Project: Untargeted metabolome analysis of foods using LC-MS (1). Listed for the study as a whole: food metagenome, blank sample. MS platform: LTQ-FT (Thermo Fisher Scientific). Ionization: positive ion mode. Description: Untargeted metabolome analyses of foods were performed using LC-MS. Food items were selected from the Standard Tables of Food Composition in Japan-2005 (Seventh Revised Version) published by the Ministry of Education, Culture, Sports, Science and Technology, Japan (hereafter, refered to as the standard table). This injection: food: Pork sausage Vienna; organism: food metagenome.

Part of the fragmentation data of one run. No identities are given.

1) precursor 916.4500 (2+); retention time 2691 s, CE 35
**++, 5-25%** 978.0608 / 855.2451 / 1151.5283 / 1049.7522 / 887.9792
**+++, 25-60%** 1761.2958 / 493.4129 / 866.5252 / 853.2770 / 768.4695
**++++, 60-100%** 1339.7159 / 583.5121 / 1249.4789 / 979.6009

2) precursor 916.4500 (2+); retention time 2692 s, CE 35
**++, 5-25%** 1066.7072 / 980.5814 / 1016.4497 / 493.1475 / 866.4389
**+++, 25-60%** 979.5959 / 1340.7548 / 768.7593 / 853.1215 / 826.2343
**++++, 60-100%** 1249.5637 / 583.3337 / 1339.6946 / 1250.5364

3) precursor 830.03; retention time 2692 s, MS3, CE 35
**++, 5-25%** 804.5054 / 694.2095 / 816.4405 / 607.6735 / 819.3917 / 310.3616 / 510.1396 / 595.4968 / 381.4302 / 712.6583 / 623.9835
**+++, 25-60%** 510.7630
**++++, 60-100%** 773.4443 / 528.5251

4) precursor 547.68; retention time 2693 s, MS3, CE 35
**++, 5-25%** 301.6671 / 210.8976
**+++, 25-60%** 439.4628 / 512.1033
**++++, 60-100%** 524.1890

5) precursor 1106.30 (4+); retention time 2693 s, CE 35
**++, 5-25%** 1008.8740
**+++, 25-60%** 1207.4279 / 1905.3558 / 1231.2831 / 1451.2355 / 1950.5985 / 1306.8877 / 1301.1736 / 1307.5222 / 1164.1555
**++++, 60-100%** 1988.8420 / 1345.0106 / 1941.1234 / 1987.6843

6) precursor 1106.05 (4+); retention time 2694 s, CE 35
**++, 5-25%** 1697.7706 / 1946.3933 / 1963.5031 / 1923.8954 / 1344.8896 / 1927.8876 / 1982.0750 / 1825.7557
**+++, 25-60%** 1977.6476 / 1916.4573 / 1989.1198 / 1953.5360
**++++, 60-100%** 1974.8522 / 1983.5413

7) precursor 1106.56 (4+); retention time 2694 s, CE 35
**+, 0-5%** 1307.3574 / 1994.2325
**++, 5-25%** 1976.2433 / 1958.7067 / 1207.4528 / 1957.6154 / 1987.3788 / 1997.7643 / 1962.0865 / 1345.0609 / 1885.9911 / 1780.8978
**+++, 25-60%** 1947.4089
**++++, 60-100%** 1933.8401

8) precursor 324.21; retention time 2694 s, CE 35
**++++, 60-100%** 268.1142

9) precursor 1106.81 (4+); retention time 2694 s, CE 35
**++, 5-25%** 1859.5150 / 1231.3496 / 1860.4553 / 1306.8357 / 1345.3533
**+++, 25-60%** 1946.1746 / 1955.0465 / 1831.7029 / 1889.2355 / 1932.2577 / 1208.0127 / 1970.1698
**++++, 60-100%** 1985.9158 / 1976.7247

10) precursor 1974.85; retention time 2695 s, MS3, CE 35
**++, 5-25%** 1933.7007 / 1971.7217 / 1896.6250 / 1909.5928 / 1922.3767 / 1937.6570 / 1962.1375 / 1971.0618 / 1894.1287 / 1960.4780
**+++, 25-60%** 1940.8123 / 1968.2739
**++++, 60-100%** 1970.4182 / 1965.5264

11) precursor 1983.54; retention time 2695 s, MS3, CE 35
**++, 5-25%** 1959.2991 / 1930.2373 / 1807.0618 / 1979.7112 / 1951.0833 / 1868.3916 / 1906.8721 / 1964.7383
**+++, 25-60%** 1926.1711 / 1954.7329 / 1861.3950
**++++, 60-100%** 1953.2468 / 1898.7268 / 1970.3296

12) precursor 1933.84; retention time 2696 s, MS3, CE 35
**+, 0-5%** 1823.6865
**++, 5-25%** 1899.3674 / 1907.8064 / 1857.3127 / 1812.0205 / 1753.7295 / 1926.5193 / 1911.4487
**+++, 25-60%** 1901.2595 / 1879.7610
**++++, 60-100%** 1931.4656 / 1791.6033 / 1923.5911

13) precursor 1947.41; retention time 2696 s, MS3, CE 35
**++, 5-25%** 1913.9409 / 1900.4094 / 1803.6589 / 1893.5779 / 1788.2820 / 544.0321 / 1924.2144 / 1149.4971
**+++, 25-60%** 1774.9070 / 1854.3213 / 1938.1130 / 1693.9321 / 1819.8801
**++++, 60-100%** 1943.9312

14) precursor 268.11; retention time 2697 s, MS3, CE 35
**++, 5-25%** 252.1061
**++++, 60-100%** 212.0207

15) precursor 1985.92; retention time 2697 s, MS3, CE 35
**+, 0-5%** 1973.7966 / 1901.1987
**++, 5-25%** 1940.0071 / 1970.3167 / 1908.6150 / 1812.6182 / 1953.4460 / 1892.7610 / 1944.8774 / 1967.3376 / 1932.0266
**+++, 25-60%** 1911.4490 / 1958.9414
**++++, 60-100%** 1954.6384

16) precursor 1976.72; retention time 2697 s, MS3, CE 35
**++, 5-25%** 1937.2922 / 1808.4661 / 1924.3840 / 1869.6689 / 1969.0149 / 1918.2593 / 1828.9348 / 1851.2100
**+++, 25-60%** 1870.9622 / 1965.0657 / 1927.7080
**++++, 60-100%** 1958.9968 / 1967.2439 / 1943.4529

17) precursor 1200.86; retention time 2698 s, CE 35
**++, 5-25%** 1171.3701 / 903.8450 / 1108.5077 / 742.4429 / 627.5491 / 1032.7150 / 1159.9476 / 1080.6234 / 1160.8473
**+++, 25-60%** 1161.6191 / 1127.4698 / 817.2347
**++++, 60-100%** 1187.9641 / 1179.4316

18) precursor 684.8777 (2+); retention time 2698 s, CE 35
**+++, 25-60%** 576.0967 / 611.6660 / 883.5967 / 759.3029 / 605.6578 / 1172.5244 / 1173.8240 / 940.5788 / 1057.3346 / 676.0521
**++++, 60-100%** 944.5444 / 425.3076 / 619.7630 / 610.3739

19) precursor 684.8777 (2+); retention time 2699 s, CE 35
**+++, 25-60%** 1173.7971 / 883.5889 / 926.2822 / 312.3612 / 887.3922 / 945.4720 / 611.2829 / 662.1126 / 567.1770
**++++, 60-100%** 1172.6987 / 610.3954 / 944.4067 / 576.1349 / 619.3672

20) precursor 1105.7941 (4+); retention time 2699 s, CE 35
**++, 5-25%** 1995.3186 / 1345.2219 / 1899.1105 / 1231.3811 / 1201.8785 / 1387.5824 / 1188.8767
**+++, 25-60%** 1980.8269 / 1916.1627 / 1970.1501 / 1344.5673 / 1207.7772 / 1307.3265
**++++, 60-100%** 1994.0194

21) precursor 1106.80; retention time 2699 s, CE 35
**+++, 25-60%** 1069.7197 / 1050.5135 / 1053.1359 / 1041.5637 / 986.3582 / 1026.8234 / 389.2125 / 1017.1462 / 1087.2197 / 1075.5859 / 1084.2351
**++++, 60-100%** 801.6063 / 1088.1881 / 1079.6570

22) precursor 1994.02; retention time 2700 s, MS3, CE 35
**++, 5-25%** 1969.9048 / 1981.1165 / 1884.7214 / 1875.8684 / 1992.0007 / 1977.2830 / 1900.9324 / 1949.4656 / 1950.6433 / 1947.9595 / 1864.6816 / 1899.5835
**+++, 25-60%** 1855.5469
**++++, 60-100%** 1984.9336

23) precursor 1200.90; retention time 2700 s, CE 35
**+++, 25-60%** 980.3673 / 1090.3521 / 1143.6166
**++++, 60-100%** 1164.2279 / 1127.2468 / 1105.4901 / 1159.7584 / 482.4304 / 1088.1628 / 1161.2600 / 1093.6147 / 1178.8169 / 1072.5219 / 1135.8413

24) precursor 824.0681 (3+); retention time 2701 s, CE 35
**++, 5-25%** 1936.6389 / 1103.8281 / 1932.7325 / 1153.2909 / 1944.5745 / 1964.3729 / 730.2138 / 868.4695
**+++, 25-60%** 1984.3802 / 1094.7906 / 757.2541 / 1997.8531 / 769.4499
**++++, 60-100%** 763.3355

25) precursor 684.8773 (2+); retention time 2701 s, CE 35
**+++, 25-60%** 926.6658 / 610.4964 / 883.5222 / 944.6005 / 884.5789 / 648.1155 / 619.3619 / 486.1694 / 1150.7856 / 887.5812 / 562.7027
**++++, 60-100%** 1173.6475 / 605.4736 / 1172.6332

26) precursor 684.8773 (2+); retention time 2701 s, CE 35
**+++, 25-60%** 620.0875 / 1173.6919 / 945.5776 / 605.7470 / 425.2886 / 675.9211 / 796.4440 / 676.5493
**++++, 60-100%** 1172.6086 / 944.5645 / 576.1807 / 610.4753 / 619.3780 / 883.5287

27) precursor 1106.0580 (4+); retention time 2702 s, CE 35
**++, 5-25%** 1930.5194 / 1344.8350 / 1982.3746 / 1979.4576 / 1933.5198 / 1868.5458 / 1040.3647 / 1935.1716 / 1895.3207 / 1995.7346
**+++, 25-60%** 1994.3005 / 1958.5657 / 1828.1151
**++++, 60-100%** 1894.5917

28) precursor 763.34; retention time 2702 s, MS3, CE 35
**+++, 25-60%** 694.7773 / 711.3109 / 730.1556 / 444.1593 / 473.1831 / 717.1224
**++++, 60-100%** 736.4000 / 604.5079 / 751.3047 / 748.5998 / 709.9532 / 473.8607 / 329.3730 / 745.5767

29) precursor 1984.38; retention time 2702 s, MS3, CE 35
**+, 0-5%** 1844.6179 / 1845.6245 / 1948.9946
**++, 5-25%** 1960.9280 / 1955.6636 / 1982.7722 / 1861.3491 / 1863.9333 / 1879.9705 / 1914.5125
**+++, 25-60%** 1940.3357 / 1956.5828
**++++, 60-100%** 1959.2166 / 1964.7410

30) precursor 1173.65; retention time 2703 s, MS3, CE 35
**++, 5-25%** 744.0943 / 759.3469 / 1058.7616
**+++, 25-60%** 473.4073 / 937.7314 / 322.3554 / 1056.4928 / 894.4552 / 600.2247 / 576.7938 / 1040.7539
**++++, 60-100%** 1026.5769 / 1155.3623 / 665.5825
